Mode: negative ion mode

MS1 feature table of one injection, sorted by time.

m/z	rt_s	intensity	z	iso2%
511.101	560	1.6e1	-	-
112.990	560	9.0e0	-	-
531.087	560	4.8e1	-	-
134.897	560	8.4e0	-	-
187.855	561	1.3e1	-	-
352.870	561	5.4e0	-	-
118.995	562	1.1e1	-	-
118.929	563	1.0e1	-	-
678.008	563	1.0e1	-	-
112.987	563	8.1e0	-	-
110.945	564	5.1e0	-	-
102.953	565	3.6e1	-	-
236.105	565	1.3e1	-	-
215.871	565	9.7e0	-	-
143.991	565	6.1e0	-	-
101.939	565	2.1e1	-	-
187.857	565	1.6e1	-	-
165.912	565	8.3e0	-	-
118.934	566	1.2e1	-	-
180.979	566	5.6e0	-	-
262.865	567	1.7e1	-	-
178.989	567	1.2e1	-	-
103.924	568	1.5e1	-	-
136.897	568	7.1e0	-	-
154.946	568	6.9e0	-	-
293.185	568	1.1e1	-	-
352.860	568	1.0e1	-	-
144.929	569	3.1e1	-	-
206.979	569	2.8e1	-	-
236.112	569	1.7e1	-	-
210.950	569	4.6e0	-	-
368.985	569	4.5e1	-	-
125.933	569	3.1e1	-	-
173.877	570	2.3e1	-	-
162.982	570	2.1e1	-	-
469.786	570	9.1e0	-	-
112.988	570	8.4e0	-	-
123.905	570	5.1e0	-	-
100.936	570	5.1e1	-	-
134.898	570	1.1e1	-	-
102.950	571	3.6e1	-	-
118.994	571	8.7e0	-	-
235.941	571	8.1e0	-	-
144.925	571	3.4e1	-	-
137.012	572	4.3e1	-	-
125.931	573	3.2e1	-	-
172.867	573	9.1e0	-	-
351.790	573	5.1e0	-	-
135.905	574	1.3e1	-	-
206.974	574	2.9e1	-	-
145.932	575	2.4e1	-	-
178.984	575	1.4e1	-	-
272.801	575	1.1e1	-	-
395.243	577	1.0e1	-	-
114.940	577	1.7e1	-	-
103.928	577	1.2e1	-	-
129.932	578	7.1e0	-	-
172.870	579	1.1e1	-	-
171.890	579	6.1e0	-	-
218.880	579	1.4e1	-	-
134.898	579	1.2e1	-	-
118.996	580	1.2e1	-	-
171.936	580	8.1e0	-	-
173.875	581	2.2e1	-	-
103.922	581	1.8e1	-	-
125.881	581	1.4e1	-	-
176.867	581	4.3e0	-	-
174.887	582	1.2e1	-	-
225.904	582	6.1e0	-	-
190.928	583	1.7e1	-	-
187.854	583	1.2e1	-	-
378.772	583	6.1e0	-	-
144.929	584	3.7e1	-	-
127.945	584	1.2e1	-	-
135.906	584	1.0e1	-	-
125.930	585	2.6e1	-	-
136.900	585	1.0e1	-	-
103.921	586	1.6e1	-	-
100.936	586	5.1e1	-	-
128.936	587	6.1e0	-	-
103.924	587	1.6e1	-	-
218.871	588	1.4e1	-	-
183.018	588	1.3e1	-	-
272.801	588	1.1e1	-	-
144.923	588	3.3e1	-	-
199.858	588	1.8e1	-	-
368.980	589	3.8e1	-	-
118.937	590	2.0e1	-	-
395.244	590	1.2e1	-	-
113.932	590	4.4e0	-	-
135.908	591	8.7e0	-	-
176.860	591	8.1e0	-	-
272.786	592	9.1e0	-	-
127.874	592	8.1e0	-	-
118.992	592	6.8e0	-	-
227.803	592	5.1e0	-	-
175.870	592	8.3e0	-	-
249.192	592	6.1e0	-	-
110.954	592	5.1e0	-	-
206.975	593	2.6e1	-	-
198.874	593	6.1e0	-	-
189.859	593	5.6e0	-	-
290.801	593	6.1e0	-	-
134.900	594	1.5e1	-	-
145.935	595	1.9e1	-	-
287.782	595	8.1e0	-	-
112.988	595	8.1e0	-	-
144.928	596	3.7e1	-	-
117.931	596	3.4e1	-	-
183.020	596	7.2e0	-	-
101.939	597	1.7e1	-	-
172.871	597	1.3e1	-	-
368.982	598	1.3e1	-	-
126.935	598	8.0e0	-	-
165.902	599	6.1e0	-	-
206.978	600	3.0e1	-	-
162.987	600	1.6e1	-	-
125.879	600	9.1e0	-	-
102.952	601	3.8e1	-	-
146.944	601	1.8e1	-	-
272.793	601	1.7e1	-	-
216.864	601	1.5e1	-	-
187.856	601	1.3e1	-	-
135.907	601	9.8e0	-	-
145.933	602	1.9e1	-	-
103.924	602	1.8e1	-	-
118.996	602	1.1e1	-	-
113.937	602	5.1e0	-	-
485.281	603	1.4e1	-	-
112.988	603	1.4e1	-	-
165.913	603	8.1e0	-	-
109.946	604	5.5e0	-	-
216.857	604	1.2e1	-	-
174.878	605	2.1e1	-	-
171.932	605	1.6e1	-	-
183.015	605	1.3e1	-	-
134.988	605	1.2e1	-	-
154.946	605	8.1e0	-	-
531.288	605	8.1e0	-	-
675.361	606	2.0e1	-	-
171.875	606	1.2e1	-	-
187.861	607	1.2e1	-	-
368.984	607	7.1e0	-	-
102.951	607	3.8e1	-	-
117.933	607	3.7e1	-	-
173.875	607	2.1e1	-	-
103.922	607	1.7e1	-	-
162.988	607	1.6e1	-	-
114.937	608	2.0e1	-	-
145.930	608	1.8e1	-	-
127.936	608	6.7e0	-	-
125.933	608	3.6e1	-	-
206.976	608	2.9e1	-	-
134.991	609	1.5e1	-	-
126.937	610	8.7e0	-	-
272.796	610	2.0e1	-	-
183.021	610	1.3e1	-	-
425.128	610	5.1e0	-	-
135.907	611	1.2e1	-	-
110.955	611	8.1e0	-	-
117.930	612	2.8e1	-	-
118.995	612	6.9e0	-	-
195.917	612	5.1e0	-	-
199.857	613	1.7e1	-	-
122.900	613	5.1e0	-	-
125.877	613	8.4e0	-	-
531.287	614	1.1e1	-	-
215.874	614	4.3e0	-	-
339.211	615	6.1e0	-	-
144.927	616	4.6e1	-	-
162.984	616	1.7e1	-	-
134.992	616	1.1e1	-	-
287.774	616	9.1e0	-	-
145.935	617	2.6e1	-	-
135.903	617	8.1e0	-	-
134.901	618	1.6e1	-	-
112.991	618	1.1e1	-	-
183.023	618	1.1e1	-	-
127.939	618	1.1e1	-	-
485.290	618	1.1e1	-	-
146.944	618	1.9e1	-	-
173.872	619	2.5e1	-	-
134.897	619	1.7e1	-	-
129.938	619	6.1e0	-	-
102.954	619	3.2e1	-	-
118.932	619	1.0e1	-	-
178.984	620	1.5e1	-	-
100.935	621	4.8e1	-	-
217.863	621	9.7e0	-	-
117.929	621	2.8e1	-	-
206.973	621	2.7e1	-	-
216.855	621	1.4e1	-	-
122.898	621	7.1e0	-	-
187.987	622	1.3e1	-	-
118.995	622	1.2e1	-	-
125.877	622	6.5e0	-	-
110.947	623	5.7e0	-	-
114.941	623	1.6e1	-	-
218.873	624	1.0e1	-	-
145.935	624	2.0e1	-	-
190.934	624	1.3e1	-	-
200.865	624	1.2e1	-	-
114.935	625	1.4e1	-	-
134.997	625	1.1e1	-	-
173.939	625	5.1e0	-	-
126.936	625	1.0e1	-	-
263.870	625	6.1e0	-	-
178.980	626	1.1e1	-	-
272.801	626	9.1e0	-	-
129.938	626	7.1e0	-	-
127.884	626	5.1e0	-	-
117.934	626	2.9e1	-	-
103.926	626	2.0e1	-	-
134.991	626	1.7e1	-	-
117.931	627	3.0e1	-	-
173.876	627	2.0e1	-	-
217.871	628	1.0e1	-	-
676.359	628	8.1e0	-	-
137.014	628	3.7e1	-	-
144.928	628	3.4e1	-	-
433.711	629	5.3e0	-	-
125.875	629	5.7e0	-	-
146.947	630	1.4e1	-	-
174.879	631	2.3e1	-	-
134.897	631	1.4e1	-	-
112.988	631	1.0e1	-	-
145.932	633	2.6e1	-	-
187.984	633	1.1e1	-	-
146.942	633	2.4e1	-	-
113.931	633	9.1e0	-	-
134.988	634	1.7e1	-	-
118.927	634	1.0e1	-	-
168.996	635	5.8e0	-	-
117.933	635	3.9e1	-	-
135.904	636	9.1e0	-	-
676.376	636	6.1e0	-	-
173.877	636	2.5e1	-	-
154.941	636	6.1e0	-	-
215.872	636	6.1e0	-	-
217.866	637	1.1e1	-	-
206.980	637	3.3e1	-	-
198.874	637	8.9e0	-	-
218.982	637	6.1e0	-	-
136.899	638	1.1e1	-	-
183.016	639	1.1e1	-	-
144.930	639	2.9e1	-	-
112.988	639	1.0e1	-	-
142.934	639	7.1e0	-	-
145.931	640	1.9e1	-	-
218.871	640	1.3e1	-	-
162.989	640	2.0e1	-	-
469.786	640	5.1e0	-	-
118.994	641	1.1e1	-	-
227.788	641	6.1e0	-	-
144.925	642	3.6e1	-	-
485.276	642	6.1e0	-	-
101.937	642	1.2e1	-	-
176.857	642	7.1e0	-	-
136.894	643	7.1e0	-	-
217.869	643	1.0e1	-	-
134.898	644	1.4e1	-	-
178.981	644	1.2e1	-	-
127.935	644	1.2e1	-	-
189.873	644	1.1e1	-	-
187.991	644	7.6e0	-	-
150.919	644	5.1e0	-	-
173.877	645	2.3e1	-	-
217.863	646	1.3e1	-	-
113.926	646	7.1e0	-	-
134.991	646	1.5e1	-	-
134.901	647	1.7e1	-	-
200.865	647	1.4e1	-	-
112.992	647	1.1e1	-	-
102.952	647	3.9e1	-	-
117.930	648	3.5e1	-	-
110.949	648	6.1e0	-	-
129.937	648	6.0e0	-	-
187.852	649	1.0e1	-	-
114.937	649	2.1e1	-	-
134.898	649	1.4e1	-	-
215.870	649	7.7e0	-	-
197.868	649	7.1e0	-	-
113.932	650	1.0e1	-	-
190.928	650	8.0e0	-	-
169.878	650	7.2e0	-	-
144.929	652	3.3e1	-	-
189.860	652	7.1e0	-	-
187.983	653	1.2e1	-	-
145.933	653	1.9e1	-	-
178.979	653	1.2e1	-	-
172.870	654	1.3e1	-	-
112.987	654	1.1e1	-	-
297.165	654	7.1e0	-	-
114.941	655	1.5e1	-	-
199.858	655	1.4e1	-	-
129.936	656	5.1e0	-	-
134.990	656	1.1e1	-	-
112.991	656	1.1e1	-	-
127.940	656	9.1e0	-	-
178.982	657	1.3e1	-	-
485.299	657	8.1e0	-	-
162.984	658	1.4e1	-	-
200.863	658	1.0e1	-	-
171.936	658	8.1e0	-	-
178.851	658	4.4e0	-	-
117.934	658	3.4e1	-	-
144.926	659	3.1e1	-	-
142.931	659	6.1e0	-	-
126.935	660	8.9e0	-	-
297.160	660	1.1e1	-	-
103.924	661	1.5e1	-	-
265.156	661	6.1e0	-	-
136.895	663	1.1e1	-	-
102.951	664	3.3e1	-	-
103.926	664	1.6e1	-	-
172.864	664	1.2e1	-	-
135.906	665	1.0e1	-	-
126.938	666	1.0e1	-	-
114.938	667	2.4e1	-	-
134.993	667	1.5e1	-	-
118.999	667	1.2e1	-	-
112.987	667	8.4e0	-	-
262.863	667	7.9e0	-	-
206.979	669	2.4e1	-	-
145.934	671	2.1e1	-	-
151.926	671	6.1e0	-	-
136.900	672	7.1e0	-	-
135.903	672	6.1e0	-	-
162.985	673	1.4e1	-	-
104.926	673	6.1e0	-	-
199.854	673	2.2e1	-	-
218.860	673	8.1e0	-	-
144.928	674	3.8e1	-	-
189.866	674	1.0e1	-	-
112.985	674	1.0e1	-	-
352.865	674	6.1e0	-	-
141.934	674	6.1e0	-	-
134.895	675	1.5e1	-	-
101.940	675	1.4e1	-	-
125.933	675	3.6e1	-	-
127.873	675	7.1e0	-	-
118.997	676	9.1e0	-	-
199.861	676	2.4e1	-	-
485.296	676	7.1e0	-	-
146.941	677	1.6e1	-	-
118.934	677	1.3e1	-	-
265.150	677	1.0e1	-	-
175.876	677	6.1e0	-	-
352.849	677	6.1e0	-	-
174.872	678	2.0e1	-	-
297.160	678	1.6e1	-	-
272.795	679	1.8e1	-	-
125.931	680	3.0e1	-	-
102.949	680	3.0e1	-	-
114.940	680	2.2e1	-	-
183.018	680	1.0e1	-	-
110.946	680	7.1e0	-	-
217.868	681	1.0e1	-	-
112.988	681	8.1e0	-	-
101.937	681	1.4e1	-	-
174.878	682	1.8e1	-	-
143.996	682	5.3e0	-	-
134.895	683	1.6e1	-	-
274.796	683	7.1e0	-	-
104.929	683	5.1e0	-	-
134.902	684	2.0e1	-	-
118.999	684	1.1e1	-	-
135.903	684	7.4e0	-	-
682.667	684	5.1e0	-	-
297.163	685	1.8e1	-	-
173.876	685	1.7e1	-	-
103.923	685	1.3e1	-	-
187.983	685	1.1e1	-	-
136.896	685	7.1e0	-	-
117.932	685	4.5e1	-	-
126.932	685	7.0e0	-	-
206.980	686	2.7e1	-	-
173.934	688	9.7e0	-	-
265.154	690	4.1e1	-	-
189.862	690	8.6e0	-	-
197.866	690	6.1e0	-	-
198.881	690	5.1e0	-	-
172.871	691	1.6e1	-	-
218.866	691	7.1e0	-	-
165.904	691	5.7e0	-	-
104.935	692	5.1e0	-	-
114.939	692	1.9e1	-	-
134.898	692	1.8e1	-	-
174.875	692	1.7e1	-	-
178.984	692	1.1e1	-	-
272.791	693	1.2e1	-	-
144.928	694	3.5e1	-	-
134.902	694	1.6e1	-	-
162.985	695	2.1e1	-	-
137.012	695	3.7e1	-	-
182.902	695	6.1e0	-	-
123.905	695	5.3e0	-	-
113.927	696	6.1e0	-	-
297.158	696	2.0e1	-	-
134.990	697	1.3e1	-	-
